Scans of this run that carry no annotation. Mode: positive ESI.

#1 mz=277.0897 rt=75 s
104.107 10
162.112 9
221.019 18
277.089 100

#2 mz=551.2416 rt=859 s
230.994 10
249.004 7
325.235 100
326.239 19
341.051 10
551.248 7

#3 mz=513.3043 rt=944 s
104.107 4
184.074 11
513.303 100

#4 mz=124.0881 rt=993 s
84.959 5
122.097 20
124.087 100

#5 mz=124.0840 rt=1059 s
83.060 4
122.097 26
124.087 100

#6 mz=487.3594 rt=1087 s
313.273 11
487.360 100

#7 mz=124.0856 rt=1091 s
83.060 6
122.096 21
124.087 100

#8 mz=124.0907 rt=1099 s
83.061 5
122.097 34
124.087 100

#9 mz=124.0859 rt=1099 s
83.061 4
122.097 31
124.087 100

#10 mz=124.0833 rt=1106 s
83.061 5
122.097 30
124.087 100

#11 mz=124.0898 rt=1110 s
83.061 5
122.097 31
124.088 100

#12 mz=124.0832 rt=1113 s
122.097 100

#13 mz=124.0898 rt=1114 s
83.061 5
122.097 28
124.088 100

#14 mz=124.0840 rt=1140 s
83.061 5
122.097 39
124.087 100

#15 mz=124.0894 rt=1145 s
83.060 6
122.097 28
124.087 100

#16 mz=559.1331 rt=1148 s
559.132 100

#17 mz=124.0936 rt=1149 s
83.060 16
122.097 100

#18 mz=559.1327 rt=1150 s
226.953 5
559.133 100

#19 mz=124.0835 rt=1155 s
83.061 5
122.097 27
124.087 100

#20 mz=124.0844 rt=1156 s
83.061 5
122.097 23
124.087 100

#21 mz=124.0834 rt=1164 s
82.065 4
83.061 9
122.097 34
124.087 100

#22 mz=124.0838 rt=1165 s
106.065 4
122.097 31
124.088 100

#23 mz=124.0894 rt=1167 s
83.061 5
122.097 32
124.087 100

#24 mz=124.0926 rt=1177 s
83.060 13
106.065 13
122.097 100

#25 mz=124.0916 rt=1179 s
82.065 10
83.060 17
122.097 100

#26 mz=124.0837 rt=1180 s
83.060 5
122.097 36
124.088 100

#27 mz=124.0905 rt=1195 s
82.065 4
83.060 6
122.097 33
124.087 100

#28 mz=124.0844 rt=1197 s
83.060 5
122.097 43
124.087 100

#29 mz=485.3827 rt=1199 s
485.383 100

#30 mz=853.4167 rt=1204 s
90.978 4
226.952 5
783.431 7
784.435 5
853.417 100

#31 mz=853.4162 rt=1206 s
329.029 5
575.194 3
783.431 4
853.416 100

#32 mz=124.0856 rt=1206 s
83.060 6
106.066 5
122.097 41
124.087 100

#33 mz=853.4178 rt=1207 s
329.029 4
853.416 100

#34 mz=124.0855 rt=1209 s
83.060 6
106.065 3
122.097 32
124.087 100

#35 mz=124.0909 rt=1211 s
83.060 4
106.065 4
107.073 5
122.097 37
124.087 100

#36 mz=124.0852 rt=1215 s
83.060 8
106.065 5
122.097 36
124.087 100

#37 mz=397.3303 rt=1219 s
397.330 100

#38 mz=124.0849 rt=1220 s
83.061 6
122.097 43
124.088 100

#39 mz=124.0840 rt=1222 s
82.066 4
83.061 3
106.065 4
122.097 41
124.088 100

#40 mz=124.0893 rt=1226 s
77.039 4
83.061 7
122.097 43
124.087 100

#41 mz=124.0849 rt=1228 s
82.065 3
83.060 4
122.097 37
124.087 100

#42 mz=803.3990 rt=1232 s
184.074 11
226.952 5
270.986 3
575.193 4
803.399 100

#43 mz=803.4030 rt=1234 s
184.075 7
226.952 3
329.028 4
575.190 3
803.401 100

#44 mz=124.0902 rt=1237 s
79.055 3
83.061 5
122.097 43
124.087 100

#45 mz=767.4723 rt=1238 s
90.977 10
226.952 19
362.928 9
489.245 5
765.468 6
767.473 100

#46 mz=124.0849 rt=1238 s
82.066 4
83.060 6
107.073 3
122.097 40
124.088 100

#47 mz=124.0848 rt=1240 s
82.065 4
83.060 6
122.097 38
124.088 100

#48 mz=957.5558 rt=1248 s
957.556 100

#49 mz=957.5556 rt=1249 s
97.029 3
226.951 3
655.332 3
957.556 100

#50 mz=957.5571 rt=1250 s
69.033 2
97.029 3
655.331 2
957.556 100

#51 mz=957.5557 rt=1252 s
97.029 2
957.557 100

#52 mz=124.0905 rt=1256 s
80.050 3
83.061 5
106.066 3
122.097 37
124.088 100

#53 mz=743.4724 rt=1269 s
91.054 4
195.003 15
226.953 11
265.963 9
489.245 7
743.472 100

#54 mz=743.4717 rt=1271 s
195.004 22
226.952 6
265.963 7
489.245 5
743.471 100

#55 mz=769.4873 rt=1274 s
90.977 19
158.965 7
226.952 39
294.939 5
362.927 16
430.916 8
491.262 6
769.487 100

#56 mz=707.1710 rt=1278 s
226.951 5
707.171 100

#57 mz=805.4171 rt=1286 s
226.951 6
803.595 12
805.416 100

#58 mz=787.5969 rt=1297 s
226.952 7
242.926 6
719.472 10
720.479 5
787.601 100

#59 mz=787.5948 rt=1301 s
226.952 10
719.474 5
787.601 100

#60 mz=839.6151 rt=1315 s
90.977 24
158.964 14
226.952 100
227.955 5
265.963 5
294.939 18
362.928 60
430.915 29
498.901 6
839.616 50

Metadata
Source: Pseudo-nitzschia multistriata
Mass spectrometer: Bruker Daltonics maXis series
Medium: artificial sea water
Material: cell pellet endo-metabolites
Title: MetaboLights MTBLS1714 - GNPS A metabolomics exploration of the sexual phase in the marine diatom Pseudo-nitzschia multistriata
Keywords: GNPS Metabolomics MetaboLights
MassIVE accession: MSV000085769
